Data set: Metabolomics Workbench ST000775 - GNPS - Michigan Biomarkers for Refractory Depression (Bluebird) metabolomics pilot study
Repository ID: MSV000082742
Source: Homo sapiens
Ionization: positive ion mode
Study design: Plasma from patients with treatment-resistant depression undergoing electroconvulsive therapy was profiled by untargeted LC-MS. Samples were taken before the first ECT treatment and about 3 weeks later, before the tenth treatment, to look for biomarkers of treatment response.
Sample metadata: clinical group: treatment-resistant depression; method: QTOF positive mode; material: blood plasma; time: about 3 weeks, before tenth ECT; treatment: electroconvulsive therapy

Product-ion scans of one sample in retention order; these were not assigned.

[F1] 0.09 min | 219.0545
mass	INTENSITY
54.986	5
56.965	2
71.950	4
98.972	100
116.983	3
158.989	25
159.025	22
176.999	3
177.035	3
203.134	3

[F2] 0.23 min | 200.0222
mass	INTENSITY
54.986	5
56.965	2
71.950	5
98.971	100
116.980	2
139.995	16
158.989	11
159.026	8
177.000	1

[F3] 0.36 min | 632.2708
mass	INTENSITY
273.112	7
299.088	20
299.123	8
300.128	8
315.119	24
425.115	9
513.188	5
514.194	8
614.211	8
615.215	100

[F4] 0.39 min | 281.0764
mass	INTENSITY
100.913	2
112.894	11
114.893	11
116.891	65
138.937	6
161.050	1
198.955	8
207.016	7
222.990	4
281.078	100

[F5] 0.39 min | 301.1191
mass	INTENSITY
120.966	5
136.940	100
180.987	1
202.970	6
218.944	32
241.007	2
255.113	1

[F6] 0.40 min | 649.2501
mass	INTENSITY
136.941	9
231.115	13
234.918	7
292.876	8
294.871	12
299.140	26
301.121	22
349.133	7
632.251	7
649.255	100

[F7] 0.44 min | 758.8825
mass	INTENSITY
218.942	29
300.946	50
316.919	76
480.926	85
496.898	44
562.935	32
578.908	84
594.881	35
660.911	47
758.881	100

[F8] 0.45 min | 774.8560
mass	INTENSITY
234.919	26
300.949	28
316.919	100
398.928	33
480.924	33
496.898	84
578.905	73
594.878	78
676.875	47
774.862	90

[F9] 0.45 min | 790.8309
mass	INTENSITY
136.940	26
234.918	50
316.919	99
332.891	78
414.893	52
496.903	70
512.874	75
594.874	91
610.857	62
790.838	100

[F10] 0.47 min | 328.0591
mass	INTENSITY
147.108	18
209.116	21
237.118	23
267.081	28
268.079	100
275.193	5
293.185	14
293.208	36
311.185	45
328.060	38

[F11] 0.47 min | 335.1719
mass	INTENSITY
136.941	25
138.939	26
176.877	6
234.915	11
236.917	25
236.947	6
255.110	9
267.074	6
301.126	6
335.173	100

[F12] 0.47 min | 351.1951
mass	INTENSITY
78.955	4
144.926	10
162.134	5
267.077	8
269.030	12
269.073	100
283.054	42
307.069	33
307.086	14
351.194	87

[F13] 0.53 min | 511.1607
mass	INTENSITY
215.073	2
229.050	1
245.081	6
267.075	17
282.141	1
283.050	90
305.104	9
451.212	57
469.227	8
511.164	100

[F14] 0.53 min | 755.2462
mass	INTENSITY
267.080	3
283.052	43
489.175	13
511.164	16
527.178	5
549.196	2
549.224	3
695.286	8
695.313	14
755.251	100

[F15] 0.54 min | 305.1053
mass	INTENSITY
56.968	3
98.975	12
199.080	5
201.064	3
215.074	9
217.058	5
229.055	6
245.088	31
263.097	10
305.106	100

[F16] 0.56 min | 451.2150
mass	INTENSITY
201.055	3
215.077	4
229.044	1
245.090	35
263.101	3
376.262	4
391.183	3
415.261	2
433.281	2
451.215	100

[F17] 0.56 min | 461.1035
mass	INTENSITY
195.032	2
232.997	5
254.976	2
267.075	100
267.111	1
281.056	4
283.054	2
343.054	3
346.024	7
403.074	2

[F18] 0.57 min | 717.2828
mass	INTENSITY
263.094	1
267.074	5
283.049	13
342.271	2
451.200	3
451.225	4
511.038	2
511.163	26
657.369	2
717.287	100

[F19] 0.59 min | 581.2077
mass	INTENSITY
116.968	16
195.036	100
241.094	6
253.094	10
283.107	32
295.103	22
297.126	5
376.273	5
461.105	4
463.210	4

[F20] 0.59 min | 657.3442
mass	INTENSITY
390.979	11
425.130	9
451.217	100
469.227	32
556.417	6
582.245	7
597.113	18
597.212	9
621.194	16
657.341	28

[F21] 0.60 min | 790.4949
mass	INTENSITY
387.182	3
404.207	2
414.215	100
415.219	95

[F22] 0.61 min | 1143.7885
mass	INTENSITY
376.259	53
392.034	1
393.286	100
751.511	31
768.537	73
1143.787	19

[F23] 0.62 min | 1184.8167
mass	INTENSITY
376.261	2
393.291	1
434.313	100
809.560	31
1184.821	14

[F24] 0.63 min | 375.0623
mass	INTENSITY
57.073	4
244.999	13
252.928	9
256.956	17
256.968	37
261.177	9
283.096	14
314.991	100
315.082	10
332.994	20

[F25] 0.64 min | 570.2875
mass	INTENSITY
116.968	13
134.980	3
152.990	1
195.036	100
376.259	3
570.289	83

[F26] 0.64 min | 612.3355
mass	INTENSITY
116.967	5
195.037	35
198.131	21
237.083	100
266.997	2
377.263	3
398.246	4
405.957	10
414.208	11
577.417	4

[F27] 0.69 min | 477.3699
mass	INTENSITY
100.114	6
101.115	2
304.190	3
376.254	6
376.270	2
377.262	18
378.265	42
417.152	2
417.222	2
477.369	100

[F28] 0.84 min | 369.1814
mass	INTENSITY
55.056	4
83.051	13
129.071	3
147.118	3
175.014	6
227.048	4
257.055	12
313.120	100
333.259	3
369.185	67

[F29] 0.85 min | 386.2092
mass	INTENSITY
83.050	8
175.014	4
227.048	3
257.057	9
313.119	100
327.075	1
369.182	92
386.210	12

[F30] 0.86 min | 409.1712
mass	INTENSITY
57.072	2
207.113	5
224.139	4
308.198	30
346.279	1
356.269	2
374.243	27
392.254	100
409.176	21

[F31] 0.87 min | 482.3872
mass	INTENSITY
279.234	9
283.179	22
383.330	17
387.328	15
401.342	35
411.329	38
419.349	9
429.339	77
447.346	100
465.358	83

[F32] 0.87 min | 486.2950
mass	INTENSITY
100.114	92
279.231	54
331.123	51
346.023	45
404.086	73
415.347	74
415.368	55
433.318	42
451.341	100
451.368	90

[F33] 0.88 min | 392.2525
mass	INTENSITY
149.018	5
150.028	5
207.111	15
224.141	13
308.201	56
331.042	5
332.058	11
333.202	6
374.248	51
392.251	100

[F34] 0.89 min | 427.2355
mass	INTENSITY
59.062	39
195.034	1
232.991	4
263.001	1
323.025	1
363.323	1
391.320	4
392.340	1
410.237	2
427.234	100

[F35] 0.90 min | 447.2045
mass	INTENSITY
165.032	11
195.036	32
253.088	18
353.188	22
365.137	9
371.053	7
391.134	9
401.338	11
430.241	7
447.205	100

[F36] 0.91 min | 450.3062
mass	INTENSITY
59.062	13
337.025	11
338.028	19
394.095	37
415.317	9
432.345	11
432.886	10
433.155	56
433.195	8
450.305	100

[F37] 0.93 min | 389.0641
mass	INTENSITY
116.969	25
134.978	5
152.992	2
195.036	100
275.262	3
311.005	2
316.126	2
329.004	2
371.053	24
389.062	5

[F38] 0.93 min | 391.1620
mass	INTENSITY
149.024	43
197.044	13
251.028	12
287.052	16
330.958	20
331.048	75
373.239	17
373.269	14
373.329	19
391.167	100

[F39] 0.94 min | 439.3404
mass	INTENSITY
214.951	77
239.150	49
256.965	49
321.258	54
368.294	45
375.329	32
385.308	73
403.313	100
421.336	76
422.369	29

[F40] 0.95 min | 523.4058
mass	INTENSITY
59.062	1
260.992	5
261.998	2
337.021	8
338.025	9
393.088	15
394.090	33
449.145	19
450.151	100
506.219	6

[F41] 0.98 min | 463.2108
mass	INTENSITY
59.062	23
88.074	3
195.036	3
200.982	2
376.263	16
381.327	2
427.313	8
445.235	2
446.224	2
463.210	100

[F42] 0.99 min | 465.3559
mass	INTENSITY
59.062	58
349.099	14
385.290	38
401.345	21
405.151	16
429.335	41
447.345	78
447.374	17
448.192	14
465.354	100

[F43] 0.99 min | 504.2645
mass	INTENSITY
100.110	12
253.980	9
281.245	27
299.252	12
383.965	16
407.341	63
424.363	72
444.000	26
487.396	16
504.260	100

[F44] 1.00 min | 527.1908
mass	INTENSITY
177.108	3
327.206	7
328.202	3
407.076	5
471.130	100
492.361	21

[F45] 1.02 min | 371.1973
mass	INTENSITY
59.063	93
116.969	25
175.012	43
195.036	78
268.263	36
311.192	23
315.135	74
353.039	21
354.357	37
371.202	100

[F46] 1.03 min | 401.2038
mass	INTENSITY
59.063	100
207.203	6
214.960	11
280.923	9
289.073	20
296.953	19
296.967	9
340.962	7
341.091	22
384.304	8

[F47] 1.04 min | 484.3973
mass	INTENSITY
291.232	10
305.240	10
389.340	18
395.340	10
403.358	73
413.340	53
431.350	100
449.365	80
467.373	96
484.397	25

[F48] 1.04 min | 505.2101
mass	INTENSITY
105.070	6
153.134	23
218.115	18
337.018	34
383.956	36
393.090	49
408.342	100
419.240	25

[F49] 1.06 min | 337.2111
mass	INTENSITY
59.064	39
130.894	14
201.044	63
216.943	42
277.174	16
279.088	100
279.106	26
295.030	27
320.196	11
337.206	44

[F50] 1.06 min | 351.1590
mass	INTENSITY
148.886	11
193.066	72
202.073	19
231.079	38
232.986	21
233.058	29
259.081	50
277.087	100
277.103	19
351.156	34

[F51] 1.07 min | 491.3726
mass	INTENSITY
363.264	12
387.254	23
403.361	16
431.171	11
431.238	12
432.236	17
437.328	21
455.343	10
473.354	17
491.370	100

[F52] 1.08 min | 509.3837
mass	INTENSITY
195.028	9
378.275	10
386.344	9
429.314	8
432.371	9
438.351	9
456.349	16
474.365	29
492.376	39
509.384	100

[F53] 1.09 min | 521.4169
mass	INTENSITY
184.078	5
185.076	7
195.034	19
447.167	7
448.168	16
461.170	5
485.357	4
503.339	7
504.233	100
521.411	45

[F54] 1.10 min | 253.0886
mass	INTENSITY
59.063	31
88.937	3
114.952	3
116.968	63
134.979	6
152.989	2
195.036	100
236.166	1
253.087	7

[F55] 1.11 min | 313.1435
mass	INTENSITY
59.063	3
65.038	2
91.056	77
149.023	100
205.084	25
205.104	7
239.065	5
239.072	2
295.232	4

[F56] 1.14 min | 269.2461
mass	INTENSITY
79.056	28
95.086	92
100.989	24
104.993	24
109.098	49
123.120	79
135.122	28
209.126	23
251.201	100
252.188	50

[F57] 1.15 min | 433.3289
mass	INTENSITY
59.053	24
195.038	14
204.157	22
253.152	12
263.235	17
319.247	18
398.317	39
415.361	26
416.224	16
416.294	100

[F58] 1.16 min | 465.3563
mass	INTENSITY
275.208	17
301.150	43
344.918	15
383.369	32
401.351	17
411.326	13
429.347	72
447.351	24
448.363	22
465.360	100

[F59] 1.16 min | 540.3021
mass	INTENSITY
327.210	15
335.255	8
441.375	7
477.386	14
477.407	7
481.235	37
487.385	21
523.399	7
523.419	9
540.301	100

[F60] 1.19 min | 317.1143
mass	INTENSITY
59.064	4
98.974	7
196.915	11
196.927	7
256.961	35
264.231	18
282.245	12
300.218	6
300.258	23
317.115	100

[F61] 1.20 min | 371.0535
mass	INTENSITY
58.077	6
59.062	54
116.970	29
129.054	9
195.036	100
251.011	10
280.098	10
310.991	11
329.019	36
353.048	19

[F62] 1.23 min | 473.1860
mass	INTENSITY
59.061	2
116.969	12
134.982	2
195.036	100
245.222	2
279.097	7
390.976	2
412.957	3
420.354	3
473.186	6

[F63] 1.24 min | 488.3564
mass	INTENSITY
89.060	3
121.068	4
133.084	7
165.092	4
177.118	3
233.186	3
277.211	12
359.209	29
471.327	51
488.358	100

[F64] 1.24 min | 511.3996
mass	INTENSITY
232.989	27
390.975	100
408.973	22
476.353	22
476.385	97
493.399	22
494.356	18
494.388	28
494.411	13
511.402	86

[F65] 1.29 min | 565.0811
mass	INTENSITY
116.969	4
195.036	31
310.983	2
311.005	4
311.023	3
329.009	15
353.049	6
371.054	100
505.310	3
565.087	12

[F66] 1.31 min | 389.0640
mass	INTENSITY
116.968	31
134.979	3
152.988	2
195.035	100
329.009	2
371.055	18
389.061	6

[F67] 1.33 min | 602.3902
mass	INTENSITY
104.106	3
184.073	15
439.200	1
483.237	2
526.332	5
542.601	1
544.341	100
602.393	11

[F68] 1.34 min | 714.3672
mass	INTENSITY
104.107	1
184.072	10
502.327	5
520.339	100
714.371	14

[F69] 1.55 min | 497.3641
mass	INTENSITY
86.097	3
104.107	1
125.000	6
184.074	100
185.076	30
314.277	1
479.330	8
495.755	1

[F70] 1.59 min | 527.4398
mass	INTENSITY
59.062	23
327.213	1
328.203	2
478.268	1
478.324	2
491.310	2
492.375	1
502.328	1
510.389	2
527.440	100

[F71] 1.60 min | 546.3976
mass	INTENSITY
86.097	4
104.108	22
124.999	6
184.073	100
258.109	3
291.232	2
363.290	2
528.343	39
529.371	10
544.609	4

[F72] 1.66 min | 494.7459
mass	INTENSITY
184.071	90
229.009	100
300.286	57
435.168	69
435.197	92
441.324	23
476.388	24
476.405	72
477.208	48
477.371	48

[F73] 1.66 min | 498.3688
mass	INTENSITY
86.098	7
104.108	28
105.111	10
124.999	9
184.073	100
185.076	47
186.077	41
315.281	7
480.333	66
496.754	7

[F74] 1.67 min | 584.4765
mass	INTENSITY
371.231	45
421.227	40
496.334	26
496.361	24
497.337	100
497.365	45
525.242	32
531.452	26
549.446	87
567.448	39

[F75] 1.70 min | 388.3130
mass	INTENSITY
59.063	98
129.056	22
147.076	9
195.035	8
259.190	11
371.110	8
371.213	18
371.255	10
371.332	13
388.317	100

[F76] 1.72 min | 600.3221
mass	INTENSITY
104.108	5
415.241	4
437.200	24
459.245	45
496.338	3
497.211	4
518.321	100
540.296	7
583.439	12
600.320	67

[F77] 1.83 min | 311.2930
mass	INTENSITY
116.970	23
136.933	19
195.035	44
221.121	25
232.982	21
276.195	26
281.156	100
293.220	16
294.202	17
311.293	89

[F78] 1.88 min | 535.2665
mass	INTENSITY
59.061	21
195.037	11
255.158	18
256.961	15
327.292	7
414.942	10
475.291	12
518.375	11
518.400	7
535.273	100

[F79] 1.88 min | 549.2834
mass	INTENSITY
59.063	13
184.074	13
185.073	1
485.274	4
489.186	2
490.244	2
491.223	3
493.211	1
504.350	3
549.286	100

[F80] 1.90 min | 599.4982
mass	INTENSITY
59.062	15
195.034	2
319.195	22
337.197	1
337.221	1
435.163	1
439.779	1
582.468	2
597.573	1
599.494	100

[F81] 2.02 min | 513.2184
mass	INTENSITY
104.107	9
184.075	30
185.075	16
186.077	20
319.193	6
457.152	100
478.399	10
495.347	16
496.415	10
513.213	46

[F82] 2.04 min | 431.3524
mass	INTENSITY
114.946	4
116.969	17
134.979	7
195.036	64
237.084	100
373.065	8
385.337	4
403.353	6
413.333	14
413.367	4

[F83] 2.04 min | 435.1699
mass	INTENSITY
59.062	8
165.030	23
183.040	24
195.037	9
229.002	73
314.983	14
315.006	12
379.115	8
399.330	9
435.167	100

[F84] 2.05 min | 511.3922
mass	INTENSITY
86.098	5
104.108	24
105.110	8
125.000	8
184.073	100
185.076	31
258.110	2
328.292	7
493.347	52
509.719	4

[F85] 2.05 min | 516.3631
mass	INTENSITY
104.107	4
161.013	1
184.079	5
327.274	1
333.285	5
413.253	2
457.270	3
457.295	26
499.375	4
516.367	100

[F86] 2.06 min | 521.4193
mass	INTENSITY
184.074	34
195.034	25
213.049	18
259.012	41
391.356	14
401.202	18
465.179	86
503.410	100
510.353	81
521.417	62

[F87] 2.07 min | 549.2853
mass	INTENSITY
59.062	28
104.110	31
184.074	100
185.077	23
195.034	16
490.241	88
493.289	16
531.350	26
531.375	15
531.450	22

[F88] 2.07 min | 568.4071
mass	INTENSITY
104.108	4
184.073	15
492.346	7
510.355	100
568.405	12

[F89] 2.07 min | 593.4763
mass	INTENSITY
399.247	13
403.353	14
474.268	22
533.310	13
533.352	30
557.439	17
558.463	74
575.461	65
576.488	13
593.468	100

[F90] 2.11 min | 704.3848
mass	INTENSITY
104.107	2
184.072	12
492.340	6
510.355	100
704.375	13

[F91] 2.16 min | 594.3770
mass	INTENSITY
184.073	29
478.116	11
497.072	9
512.202	18
541.463	25
558.459	7
559.473	77
576.491	10
577.477	15
594.373	100

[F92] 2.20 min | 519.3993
mass	INTENSITY
195.038	6
347.294	5
355.252	5
369.293	5
378.109	8
459.180	5
483.384	6
501.402	8
502.400	14
519.401	100

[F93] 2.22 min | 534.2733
mass	INTENSITY
244.995	6
271.210	2
321.027	6
335.174	3
377.093	21
433.153	100
478.208	3
489.205	2
489.219	4
534.278	60

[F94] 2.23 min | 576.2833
mass	INTENSITY
88.077	15
244.999	1
321.029	2
377.093	9
431.777	1
433.152	33
489.211	2
520.218	1
558.458	1
576.280	100

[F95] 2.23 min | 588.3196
mass	INTENSITY
83.086	1
100.113	19
244.997	1
321.028	1
377.092	5
433.152	37
532.262	1
588.319	100

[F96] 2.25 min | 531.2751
mass	INTENSITY
59.062	15
119.084	18
195.041	18
411.043	15
471.105	11
471.296	16
472.290	25
472.299	11
495.325	17
531.272	100

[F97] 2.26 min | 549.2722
mass	INTENSITY
59.063	6
232.982	16
250.993	3
293.009	6
321.028	13
377.090	42
433.153	22
489.219	100
532.275	9
549.274	62

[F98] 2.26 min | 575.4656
mass	INTENSITY
195.035	5
279.232	6
411.172	33
453.182	23
455.170	9
461.357	5
471.186	5
515.330	6
557.455	34
575.464	100

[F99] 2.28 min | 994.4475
mass	INTENSITY
321.021	3
321.036	2
377.092	21
433.155	28
489.214	100
506.242	28
546.354	5
865.313	6
921.356	4
994.454	21

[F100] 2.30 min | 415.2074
mass	INTENSITY
98.978	2
294.258	1
295.194	100
296.198	3
303.082	2
313.205	15
355.214	20
373.240	3
415.209	22
